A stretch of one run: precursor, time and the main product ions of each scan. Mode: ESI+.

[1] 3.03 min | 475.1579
m/z	norm. int.
475.1575	100
473.2294	3
444.1263	4
440.8440	3
427.1360	3
423.1781	3
403.9148	3
374.8483	3
352.9560	3
338.0119	4
333.0212	3
327.0588	4
311.0230	3
309.0174	4
301.0597	3
281.0585	4
275.9057	5
256.0930	3
256.0731	3
249.0572	3
248.0659	29
238.0991	5
233.0409	7
189.0486	6
159.0418	3
115.0871	4
97.0672	4
84.0426	4

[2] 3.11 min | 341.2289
m/z	norm. int.
341.2294	100
339.1062	24
334.9430	5
331.2124	6
323.0494	7
310.9240	5
307.9872	9
307.0973	8
305.1425	7
297.1333	7
295.8280	9
291.9442	7
291.1690	11
286.9470	5
285.0438	5
259.0527	8
242.9780	5
237.9324	8
222.1130	8
201.0340	8
196.9850	6
196.1032	6
178.0658	7
167.0321	8
163.0750	14
139.0753	6
116.9859	5
112.0868	10

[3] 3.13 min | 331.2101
m/z	norm. int.
331.2101	100
329.2045	5
329.1784	9
328.8579	4
313.2022	3
305.0820	7
300.9240	3
300.0558	5
291.1183	3
278.0573	7
265.9002	3
263.0793	3
250.9387	3
249.1503	3
231.1426	4
227.1000	3
209.1523	3
191.1395	4
185.1319	6
178.0489	3
171.0843	3
165.0475	4
161.1297	3
150.0606	10
149.0600	55
113.0918	3
112.9946	3
97.1040	3

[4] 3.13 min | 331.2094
m/z	norm. int.
331.2099	100
329.1941	13
329.1495	3
316.1270	2
307.9891	2
307.0721	2
283.0282	3
271.0215	2
270.0658	2
261.1779	2
237.0221	2
224.0687	2
220.9703	2
213.1184	2
209.1530	2
197.8678	2
197.7841	3
177.0194	2
174.1001	3
174.0110	3
155.9024	2
150.0651	3
149.1357	2
149.0606	49
133.1011	4
111.0712	2
89.0541	3
84.9602	3

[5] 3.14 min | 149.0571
m/z	norm. int.
149.0605	100
126.0177	6
105.0319	18
99.0057	8
91.0538	8

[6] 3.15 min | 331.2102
m/z	norm. int.
331.2096	100
329.1956	12
314.7358	2
304.8995	2
304.0997	2
302.9902	2
290.8936	2
286.1856	2
272.0749	2
271.0089	3
267.8932	2
263.9370	2
263.0832	2
261.1907	2
260.7250	2
253.0548	2
234.0382	2
195.1010	2
153.0179	2
151.1486	2
150.0465	3
149.0591	39
147.1068	2
133.0980	2
111.0846	4
105.0342	2
103.0521	3
95.0854	2

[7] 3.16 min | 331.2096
m/z	norm. int.
331.2097	100
329.1927	10
312.2553	2
300.0254	2
266.0619	2
263.0632	2
257.7538	2
249.1900	3
249.1711	2
247.0820	3
243.1134	2
235.0229	2
227.0796	2
224.9377	2
215.1157	2
213.1638	2
198.9901	2
193.9833	2
151.0711	2
150.0627	3
149.0586	35
149.0246	2
148.8589	2
143.0395	2
136.0737	2
133.0836	2
130.9074	2
105.0295	5

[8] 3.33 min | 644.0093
m/z	norm. int.
644.0089	100
641.3562	12
622.0272	16
604.9714	12
563.4548	8
558.9405	8
552.6001	10
549.0006	7
548.9708	8
506.2288	7
471.4179	6
462.3061	9
449.1493	11
449.0368	12
441.7428	8
437.1752	8
413.6543	10
390.8723	12
376.9706	8
345.8656	7
338.7302	10
323.0565	8
315.1163	8
302.0840	7
265.1419	9
258.9655	9
121.0881	8
92.0408	9

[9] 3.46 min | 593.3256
m/z	norm. int.
593.3314	89
591.3172	58
537.8465	8
519.9851	9
510.2946	9
487.8780	9
471.2791	7
470.2673	21
469.2617	7
468.2599	13
467.2425	14
379.0964	8
345.1750	24
344.1718	75
343.1649	100
312.0833	9
285.1573	10
283.1419	10
255.0558	7
246.8884	8
239.1106	7
224.1394	12
212.0738	10
180.1070	8
178.0939	9
176.0658	7
167.0775	6
164.1105	7

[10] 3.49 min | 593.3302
m/z	norm. int.
593.3385	76
591.3168	75
591.2589	6
591.1757	5
524.8822	6
521.1414	5
502.1706	5
485.4107	6
479.0295	7
477.9873	6
470.2515	10
468.2419	9
468.1610	6
467.2423	6
462.4729	6
399.0789	6
346.1871	8
345.1763	18
344.1735	84
343.1639	100
332.0594	6
285.1584	17
275.1527	6
273.1298	6
266.0139	6
211.1241	14
174.8004	6
127.9056	7

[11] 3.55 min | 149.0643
m/z	norm. int.
149.0605	100
130.0088	7
128.0372	9
126.0146	5
120.9654	8
105.9633	6
105.0335	29

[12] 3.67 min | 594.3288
m/z	norm. int.
594.3351	13
592.3158	20
591.3113	33
539.0449	2
471.2634	3
470.2639	5
469.2665	3
468.2497	4
467.2421	3
466.2234	3
346.1822	6
345.1768	13
344.1721	46
343.1661	100
299.1445	3
291.3077	3
285.1592	5
283.1479	2
279.9563	2
271.1487	3
267.1192	2
239.1573	3
225.1389	5
213.1278	3
212.1317	5
180.0920	2
178.0869	3
164.0686	5

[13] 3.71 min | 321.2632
m/z	norm. int.
319.1796	35
315.9534	56
303.9383	61
303.2550	76
289.1902	59
276.9298	52
267.2402	31
249.0538	37
249.0281	69
237.0625	33
235.0419	37
231.0893	31
227.1999	61
206.9261	44
188.9264	43
172.8994	37
163.0261	39
160.0530	33
153.0566	50
144.9850	57
109.1042	52
107.0865	46
105.0330	100
96.0882	67
93.0770	70
79.0547	43

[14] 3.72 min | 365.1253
m/z	norm. int.
330.2029	39
328.9630	51
324.9770	37
324.6854	53
321.9302	71
320.1302	41
309.0445	49
303.2000	45
294.9626	53
292.9136	37
278.9388	59
271.1041	100
264.8880	41
252.9787	41
252.1037	61
247.8196	49
245.0819	71
244.1537	49
226.9460	51
216.0589	39
212.0066	41
203.0344	39
193.1133	47
163.0784	43
163.0244	37
158.9135	51
139.0853	63
133.0996	47

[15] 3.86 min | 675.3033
m/z	norm. int.
657.8874	8
657.1605	9
575.2248	6
554.2490	12
553.2426	7
552.2336	100
522.2280	9
521.2081	22
520.2088	47
448.1825	6
432.8147	7
415.1659	7
405.0504	7
369.8385	7
368.1330	9
367.1413	9
365.1317	16
365.0195	6
355.1147	8
335.1017	11
327.1274	7
297.1325	8
279.1127	14
269.1359	9
210.1871	9
138.0894	18
136.0786	11
118.0747	9

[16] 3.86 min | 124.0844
m/z	norm. int.
124.0864	100
113.9600	4
84.9530	4
84.0456	6

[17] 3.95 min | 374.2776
m/z	norm. int.
374.2776	13
357.2728	8
356.2680	33
355.2635	100
349.0090	4
340.9910	5
313.2103	5
299.2013	4
273.1979	5
246.1623	4
245.1575	5
227.1489	4
213.1591	11
199.1532	11
185.1314	6
171.1165	9
161.1295	6
159.1180	8
147.1200	11
145.1028	5
135.0750	5
133.1008	8
121.0981	6
119.0850	7
109.0984	4
99.0431	5
95.0859	6
81.0704	6

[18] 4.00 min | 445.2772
m/z	norm. int.
445.2770	100
443.3395	23
443.2961	6
426.3145	9
423.0194	8
421.8905	9
412.1381	7
403.3829	6
399.1714	6
359.0061	9
357.2610	8
354.1923	9
339.0042	6
327.9139	9
327.1622	11
323.1099	10
321.9959	8
309.0169	7
295.1411	6
272.1588	8
257.0569	9
251.0815	6
247.0507	8
213.1649	10
207.0479	7
175.1336	8
157.1041	8
136.0743	7

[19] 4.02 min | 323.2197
m/z	norm. int.
323.2196	100
321.1464	6
321.0787	7
316.1328	6
313.2101	7
311.0087	5
307.1870	5
302.1367	11
300.9227	8
299.0964	5
297.9142	5
278.9982	4
278.0798	6
275.1321	6
233.8850	5
228.1012	8
225.1607	6
217.0990	6
197.0096	4
190.0220	6
186.1807	9
180.0725	7
155.9743	7
133.0939	6
124.0759	6
121.0999	6
121.0868	5
85.0317	8

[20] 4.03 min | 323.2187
m/z	norm. int.
323.2219	100
321.1301	7
310.0843	9
303.1131	9
301.0991	10
297.9458	10
290.2102	7
289.2257	7
256.1484	7
250.0590	11
239.0851	8
237.1157	7
233.1251	8
215.1441	7
213.9991	10
198.1064	7
196.1092	8
194.9295	6
177.0863	8
177.0067	8
169.0812	7
167.9959	8
129.0385	9
124.9924	7
123.0513	7
98.9805	8
85.0610	11
81.0742	11

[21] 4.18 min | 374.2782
m/z	norm. int.
374.2746	53
357.2579	12
356.2697	23
356.1854	9
355.2657	100
355.2263	10
341.2490	9
337.2531	18
247.1708	23
245.1565	22
234.1884	10
227.1792	13
226.1700	12
217.0126	10
212.1482	10
211.1494	15
209.1368	9
199.1497	19
195.1396	10
185.1284	9
181.1298	12
179.1533	12
173.1338	15
172.1239	10
158.0793	11
157.1026	11
147.0888	10
107.0884	18

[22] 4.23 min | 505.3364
m/z	norm. int.
505.3382	100
485.3337	3
479.5041	2
466.9200	2
433.0162	2
423.9643	2
421.7206	2
409.2110	2
400.0961	2
375.6706	2
356.1350	2
337.9930	3
315.9675	2
310.1329	3
306.9848	2
297.0255	2
281.1550	2
230.0801	2
225.1326	2
218.1199	2
181.0834	2
177.1109	3
163.0720	2
127.0900	2
118.9933	2
116.0755	2
101.0955	2
94.0688	2

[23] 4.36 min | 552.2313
m/z	norm. int.
552.2369	23
550.2946	21
534.3341	8
530.2195	40
529.2163	100
522.1639	11
512.1956	9
511.2041	48
498.6541	8
493.1891	32
449.2676	13
431.2423	24
413.2311	61
400.1301	9
396.4500	9
395.2307	17
385.1051	11
365.1364	8
361.0598	16
355.1931	8
283.1381	9
281.0814	9
271.1794	11
246.9712	9
238.9104	11
218.0590	9
159.1159	8
110.0545	8

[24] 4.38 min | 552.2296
m/z	norm. int.
552.2324	14
547.2320	11
543.2352	6
531.2070	7
530.2129	23
529.2185	100
512.2160	13
511.2021	27
493.1923	25
456.1497	7
444.8653	6
433.2477	14
432.2456	9
431.2364	12
415.3190	7
414.2405	13
413.2392	45
413.1950	15
413.1634	10
395.2255	57
368.2405	7
337.1122	6
328.2036	6
317.1191	7
272.9854	6
251.0989	6
164.0800	6
105.0355	7

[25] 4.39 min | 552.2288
m/z	norm. int.
552.2274	10
532.2156	13
530.2233	38
529.2142	100
529.1218	13
512.2036	22
511.2010	45
494.1988	17
493.2000	18
475.9731	10
432.2764	10
431.2463	33
418.8862	10
414.2345	17
413.2318	54
411.2317	11
399.4752	10
395.2289	17
337.1074	11
331.1512	16
265.2022	14
240.9932	14
237.0466	12
168.0980	11
156.0966	10
154.9391	11
147.1172	17
137.0062	9

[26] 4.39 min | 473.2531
m/z	norm. int.
470.2468	7
430.0225	12
424.2554	7
389.0834	7
381.2579	9
358.2783	52
358.2332	13
357.2813	100
272.9521	7
268.9477	7
257.0739	7
253.1138	9
247.1724	20
241.2022	7
239.1811	7
226.0643	8
215.1835	10
214.1338	8
205.1212	8
201.1624	7
198.0490	7
196.0849	8
166.0430	7
161.1340	7
160.1190	7
155.0241	9
147.1179	10
121.1054	8

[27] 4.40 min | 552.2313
m/z	norm. int.
549.3456	4
547.2290	5
531.2133	9
530.2164	25
529.2157	100
512.2059	9
511.2057	18
511.0824	3
495.2102	5
494.2097	4
493.1907	16
467.4469	3
463.1850	4
431.2441	14
427.0268	4
414.2463	13
413.2353	24
397.2363	4
396.2231	4
395.2261	18
365.1284	3
349.1894	3
325.0382	4
281.7577	4
269.1072	4
182.1355	3
179.0105	4
96.0781	3

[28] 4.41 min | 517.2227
m/z	norm. int.
517.2167	21
515.2188	7
511.2936	9
497.4240	8
480.5648	12
465.9781	7
452.1049	8
439.0968	9
390.4791	6
387.2443	7
379.1141	7
371.1106	6
367.1685	7
355.1573	9
344.0303	8
335.1331	7
325.1695	6
319.9755	7
269.0703	9
256.9804	7
237.1366	7
169.0907	7
160.9517	9
143.9367	14
142.9390	100
130.0947	9
115.9569	7
91.0554	7

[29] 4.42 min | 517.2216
m/z	norm. int.
517.2191	71
515.7174	9
515.2859	10
508.5409	9
491.0645	9
471.5741	12
471.0691	9
458.8232	9
451.0185	9
446.9460	9
433.6803	14
431.2378	9
345.1647	9
334.3569	10
331.2131	9
235.9306	11
221.0630	10
217.1964	8
217.0780	8
216.9815	13
198.9641	9
169.9906	10
164.1067	9
160.9447	15
142.9370	100
124.0736	8
98.0573	9
87.0982	12

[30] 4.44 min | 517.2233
m/z	norm. int.
517.2213	64
503.0323	6
490.1498	8
489.1031	5
477.0275	6
469.5625	7
461.3129	7
459.8768	5
449.2804	6
441.0648	6
435.0284	7
370.8737	6
353.1805	6
323.0405	6
295.0986	10
255.0437	9
245.0705	6
241.1589	5
235.8834	9
235.1506	7
226.9206	5
212.2698	5
151.0748	6
147.1007	9
142.9391	100
140.0682	5
131.9984	6
130.0944	6

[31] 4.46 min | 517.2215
m/z	norm. int.
517.2198	37
502.3381	9
498.5578	9
489.8465	7
487.5559	11
462.3187	8
461.3350	20
446.9408	8
446.2640	10
443.2858	7
415.8592	8
413.6841	11
413.2433	7
383.3490	10
383.3224	10
383.0406	9
310.9119	11
301.1062	8
288.9447	6
281.2285	7
269.1356	7
256.1125	6
227.0930	16
213.9566	8
160.9521	7
149.9919	8
142.9394	100
95.0863	13

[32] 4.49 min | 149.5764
m/z	norm. int.
132.0046	49
126.0217	49
122.0188	44
106.0406	73
105.0321	100
83.0637	78

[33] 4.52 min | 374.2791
m/z	norm. int.
374.2787	13
357.2665	5
356.2665	27
355.2643	100
337.2504	8
313.2203	2
273.1855	4
261.1831	2
259.1714	3
254.2023	5
245.1547	7
239.1811	7
227.1835	4
213.1648	5
211.1458	4
199.1493	3
187.1494	3
185.1315	4
173.1316	2
171.1174	5
161.1341	4
160.1219	3
159.1151	6
147.1181	4
145.1016	9
133.1015	4
119.0845	3
105.0711	3

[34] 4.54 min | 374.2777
m/z	norm. int.
374.2769	10
357.2701	4
356.2672	31
355.2639	100
337.2536	7
319.2413	2
273.1859	3
261.1878	2
255.2092	3
254.2032	7
247.1697	3
245.1549	8
239.1798	11
227.1807	4
227.1440	2
214.1678	2
213.1641	7
199.1483	7
185.1335	4
171.1156	2
161.1332	3
159.1172	7
157.1014	3
147.1177	3
145.1010	5
133.1028	2
131.0855	3
119.0847	3

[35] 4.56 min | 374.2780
m/z	norm. int.
374.2778	10
357.2696	4
356.2674	28
355.2637	100
337.2530	7
319.2427	2
273.1861	4
255.2095	3
254.2030	7
245.1552	7
241.1931	2
239.1794	8
227.1806	5
227.1447	3
213.1635	5
211.1487	2
199.1480	6
187.1487	2
185.1325	4
173.1340	2
171.1175	3
159.1179	4
157.1004	2
147.1175	2
145.1014	7
133.1015	3
131.0871	2
119.0853	3

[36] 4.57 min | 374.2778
m/z	norm. int.
374.2789	9
357.2727	4
356.2671	33
355.2643	100
337.2519	7
319.2445	3
273.1862	4
255.2058	2
254.2029	6
245.1543	7
239.1799	10
227.1781	4
227.1426	2
213.1638	5
211.1477	2
209.1323	2
199.1480	5
197.1343	3
185.1327	6
173.1347	4
171.1149	4
159.1182	5
157.1029	3
147.1188	3
145.1018	5
143.0882	2
131.0861	2
119.0867	2

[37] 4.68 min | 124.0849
m/z	norm. int.
124.0870	100
108.0489	7
107.0869	5
104.0146	4
98.0215	7
84.9567	5

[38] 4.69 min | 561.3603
m/z	norm. int.
561.3601	100
558.3820	8
551.3530	6
518.9922	7
517.2617	9
517.0978	8
512.7883	7
483.1284	6
479.7664	12
465.1873	7
457.6930	9
437.7209	6
414.1444	6
409.8941	9
402.9479	7
399.0699	13
393.2030	12
393.0694	6
371.0542	8
369.1220	10
332.0972	8
324.2242	7
302.0802	9
295.1102	7
254.1014	7
213.0321	8
191.1452	7
153.0899	7

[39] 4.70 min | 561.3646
m/z	norm. int.
561.3624	100
558.9518	8
544.3838	8
531.6216	7
520.2097	7
513.1856	8
506.0095	8
503.2969	7
479.5816	11
465.6518	8
452.3138	7
433.1310	10
433.0288	14
422.0505	8
413.1930	9
409.2802	7
387.0969	8
386.4120	8
375.1791	10
337.1015	8
277.1686	7
247.9493	7
229.0851	7
227.1836	9
192.9517	13
179.0019	8
163.1519	8
133.0784	10

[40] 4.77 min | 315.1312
m/z	norm. int.
285.0587	3
276.8643	3
272.9366	3
271.0072	4
263.9692	4
260.2497	3
259.9245	3
259.0206	4
253.0979	3
245.1416	4
245.0110	3
229.9938	4
219.9421	3
219.1353	6
210.9875	3
195.0325	3
187.1466	6
173.9577	5
157.0668	4
150.0616	17
149.0601	100
149.0362	4
144.9837	5
117.9978	3
116.0050	4
106.0384	4
105.0355	15
95.0867	4

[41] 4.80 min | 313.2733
m/z	norm. int.
313.2712	10
308.9261	13
304.1398	9
295.2442	6
294.2216	7
277.2136	7
277.0245	8
253.9441	8
235.1342	6
221.2336	7
202.9012	5
181.0109	5
177.0112	8
167.0364	15
149.0590	100
145.1025	8
105.0325	16
83.0861	11

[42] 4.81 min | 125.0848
m/z	norm. int.
108.0401	30
84.9605	100
83.0601	22

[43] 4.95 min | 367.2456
m/z	norm. int.
367.2492	53
365.2506	6
365.1404	100
351.1783	7
345.0884	7
344.1061	6
333.1073	9
306.1128	5
294.2775	5
275.1989	6
245.1174	6
241.1253	8
241.0741	6
235.0931	7
212.9236	5
203.9929	8
193.0855	9
175.1099	8
173.1199	7
173.0468	6
163.1976	11
141.0163	7
137.0966	7
137.0546	9
120.0853	6
116.9839	6
97.0660	8
85.0289	19

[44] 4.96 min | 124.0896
m/z	norm. int.
124.0871	100
118.0387	4
95.0718	8
84.9633	8

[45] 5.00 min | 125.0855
m/z	norm. int.
125.0853	69
109.0313	22
107.0559	21
102.9680	28
84.9607	100
83.0613	19

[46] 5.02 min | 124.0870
m/z	norm. int.
124.0861	100
107.0622	5
84.9591	4

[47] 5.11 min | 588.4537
m/z	norm. int.
447.8404	1
447.3386	4
446.8370	11
446.3351	19
308.2280	9
307.2249	100
305.2208	3
304.7184	9
304.2166	22
295.2137	2
283.1586	2
192.1114	1
180.1104	4
171.1051	4
162.1012	1

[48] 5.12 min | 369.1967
m/z	norm. int.
369.1974	100
367.2519	11
342.2025	5
341.2012	39
324.1941	5
323.1929	17
323.1522	7
318.2062	6
315.6645	5
297.7292	6
297.1762	5
284.1678	5
283.1574	56
283.0711	5
266.1493	10
265.1493	47
264.0999	6
263.1366	10
247.1455	7
237.0392	6
229.1038	7
219.0661	5
189.1661	5
171.1089	8
136.1243	6
108.0846	5
98.9735	9
95.0840	5

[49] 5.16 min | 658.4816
m/z	norm. int.
658.4849	15
642.3632	10
603.3307	8
571.6916	9
563.5829	13
530.0663	8
475.2383	8
446.1816	13
441.1944	10
407.3022	11
388.1185	10
385.2505	9
354.9859	9
350.2139	8
349.2589	10
343.0258	9
291.2135	27
266.1172	7
263.9573	9
233.1728	37
200.0713	10
186.0050	8
176.1358	20
175.1322	91
173.1214	8
117.0922	100
101.0979	9
99.0835	18

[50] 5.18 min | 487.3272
m/z	norm. int.
487.3248	100
485.3239	7
467.2890	8
467.1925	6
466.2587	9
465.2418	10
461.1812	7
455.2548	8
428.2098	8
422.2556	6
411.2074	9
409.1321	8
407.1526	8
403.2531	8
340.7192	9
336.1545	6
303.2321	10
300.9270	6
280.8952	8
280.0789	8
233.0771	11
229.9971	7
215.1784	8
201.1685	7
175.1222	7
155.0133	6
116.9882	7
98.9828	9

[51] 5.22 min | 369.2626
m/z	norm. int.
369.2618	100
367.2507	7
367.1419	6
359.0109	4
348.1088	5
340.2243	5
338.1649	6
332.7351	5
327.0353	5
319.1873	8
318.6990	4
310.1728	4
309.2447	16
306.9786	6
301.1651	6
298.9729	5
283.1519	8
247.1621	5
243.9444	5
230.0593	5
221.0175	4
212.2447	4
189.0672	4
149.1347	6
125.0911	5
90.0563	5
85.0267	11
81.0684	6

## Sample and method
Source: Homo sapiens
MS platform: impact
Sample: clinical group: healthy; material: feces; method: C18 reverse phase, ESI positive, Maxis Impact HD; extract: ethanol-water (9:1); time: day 0
Dataset: Malawi Legume Study
MassIVE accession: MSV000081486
